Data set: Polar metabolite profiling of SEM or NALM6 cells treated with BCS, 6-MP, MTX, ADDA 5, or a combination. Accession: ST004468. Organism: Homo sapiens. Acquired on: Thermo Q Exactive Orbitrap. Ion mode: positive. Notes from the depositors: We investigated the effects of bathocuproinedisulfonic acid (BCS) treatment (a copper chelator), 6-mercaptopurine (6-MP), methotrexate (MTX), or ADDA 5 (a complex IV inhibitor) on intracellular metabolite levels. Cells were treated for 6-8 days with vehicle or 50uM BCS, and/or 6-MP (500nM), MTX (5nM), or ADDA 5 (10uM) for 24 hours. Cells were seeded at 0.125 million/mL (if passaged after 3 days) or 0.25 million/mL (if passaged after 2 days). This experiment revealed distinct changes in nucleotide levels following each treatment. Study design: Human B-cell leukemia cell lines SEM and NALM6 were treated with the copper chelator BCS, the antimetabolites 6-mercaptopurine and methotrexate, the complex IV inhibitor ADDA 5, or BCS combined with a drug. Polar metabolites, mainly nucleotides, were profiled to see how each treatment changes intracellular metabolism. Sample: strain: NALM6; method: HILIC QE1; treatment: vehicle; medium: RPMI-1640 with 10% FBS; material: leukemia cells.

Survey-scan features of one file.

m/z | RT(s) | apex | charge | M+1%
123.079 | 524 | 5.1e5 | - | -
124.123 | 524 | 4.5e5 | - | -
72.068 | 524 | 3.9e5 | - | -
145.049 | 524 | 1.8e5 | - | -
124.100 | 524 | 1.3e5 | - | -
124.072 | 524 | 1.2e5 | - | -
82.052 | 524 | 1.1e5 | - | -
120.102 | 525 | 6.4e5 | - | -
96.044 | 525 | 5.7e5 | - | -
505.030 | 525 | 2.7e5 | - | -
126.055 | 525 | 2.6e5 | - | -
74.024 | 525 | 2.3e5 | - | -
139.988 | 525 | 2.2e5 | - | -
262.092 | 525 | 2.0e5 | - | -
152.034 | 525 | 1.6e5 | - | -
340.080 | 525 | 1.5e5 | - | -
356.075 | 525 | 1.5e5 | - | -
187.001 | 525 | 1.2e5 | - | -
215.066 | 525 | 1.2e5 | - | -
181.014 | 525 | 1.0e5 | - | -
284.069 | 525 | 9.9e4 | - | -
111.091 | 527 | 7.2e5 | - | -
560.078 | 527 | 6.1e5 | 1 | 22
100.112 | 527 | 6.0e5 | - | -
228.195 | 527 | 5.5e5 | - | -
400.148 | 527 | 5.2e5 | - | -
298.096 | 527 | 5.1e5 | - | -
139.055 | 527 | 4.9e5 | - | -
116.034 | 527 | 4.8e5 | - | -
518.256 | 527 | 4.7e5 | 1 | 30
415.080 | 527 | 4.7e5 | - | -
376.026 | 527 | 3.5e5 | - | -
397.069 | 527 | 3.5e5 | - | -
437.092 | 527 | 3.4e5 | - | -
475.094 | 527 | 3.4e5 | - | -
173.020 | 527 | 3.2e5 | - | -
435.219 | 527 | 3.1e5 | - | -
721.506 | 527 | 3.0e5 | 1 | 44
433.091 | 527 | 3.0e5 | - | -
530.054 | 527 | 3.0e5 | - | -
691.137 | 527 | 2.8e5 | - | -
438.221 | 527 | 2.8e5 | - | -
420.085 | 527 | 2.8e5 | - | -
230.991 | 527 | 2.7e5 | - | -
309.079 | 527 | 2.6e5 | - | -
413.064 | 527 | 2.5e5 | - | -
543.025 | 527 | 2.2e5 | - | -
431.075 | 527 | 2.1e5 | - | -
237.108 | 527 | 2.1e5 | - | -
461.357 | 527 | 2.1e5 | - | -
981.142 | 527 | 2.0e5 | - | -
272.999 | 527 | 1.9e5 | - | -
203.062 | 527 | 1.9e5 | - | -
444.379 | 527 | 1.9e5 | - | -
370.167 | 527 | 1.8e5 | - | -
442.037 | 527 | 1.8e5 | - | -
386.162 | 527 | 1.7e5 | - | -
323.001 | 527 | 1.7e5 | - | -
205.191 | 527 | 1.7e5 | - | -
461.206 | 527 | 1.7e5 | - | -
336.140 | 527 | 1.6e5 | - | -
352.321 | 527 | 1.6e5 | - | -
786.598 | 527 | 1.6e5 | - | -
197.063 | 527 | 1.5e5 | - | -
158.165 | 527 | 1.5e5 | - | -
214.090 | 527 | 1.5e5 | - | -
175.071 | 527 | 1.4e5 | - | -
503.230 | 527 | 1.4e5 | - | -
491.089 | 527 | 1.4e5 | - | -
129.066 | 527 | 1.4e5 | - | -
445.177 | 527 | 1.3e5 | - | -
430.037 | 527 | 1.3e5 | - | -
276.118 | 527 | 1.2e5 | - | -
159.076 | 527 | 1.1e5 | - | -
141.983 | 527 | 1.0e5 | - | -
152.070 | 527 | 1.0e5 | - | -
251.185 | 527 | 9.1e4 | - | -
170.081 | 527 | 8.4e4 | - | -
209.055 | 527 | 8.1e4 | - | -
537.191 | 527 | 7.3e4 | - | -
195.122 | 528 | 2.1e5 | - | -
441.059 | 528 | 8.5e4 | - | -
454.119 | 530 | 2.9e5 | - | -
234.097 | 530 | 2.7e5 | - | -
85.076 | 530 | 2.4e5 | - | -
202.108 | 530 | 1.2e5 | - | -
203.102 | 530 | 1.2e5 | - | -
195.135 | 530 | 1.2e5 | - | -
308.109 | 530 | 1.2e5 | - | -
135.055 | 530 | 1.1e5 | - | -
151.050 | 530 | 1.0e5 | - | -
328.123 | 530 | 9.6e4 | - | -
197.103 | 530 | 9.1e4 | - | -
381.991 | 530 | 8.0e4 | - | -
216.086 | 532 | 7.5e5 | - | -
180.065 | 532 | 6.8e5 | - | -
329.061 | 532 | 6.5e5 | 1 | 15
261.071 | 532 | 3.8e5 | - | -
198.076 | 532 | 3.4e5 | - | -
499.062 | 532 | 3.1e5 | 1 | 36
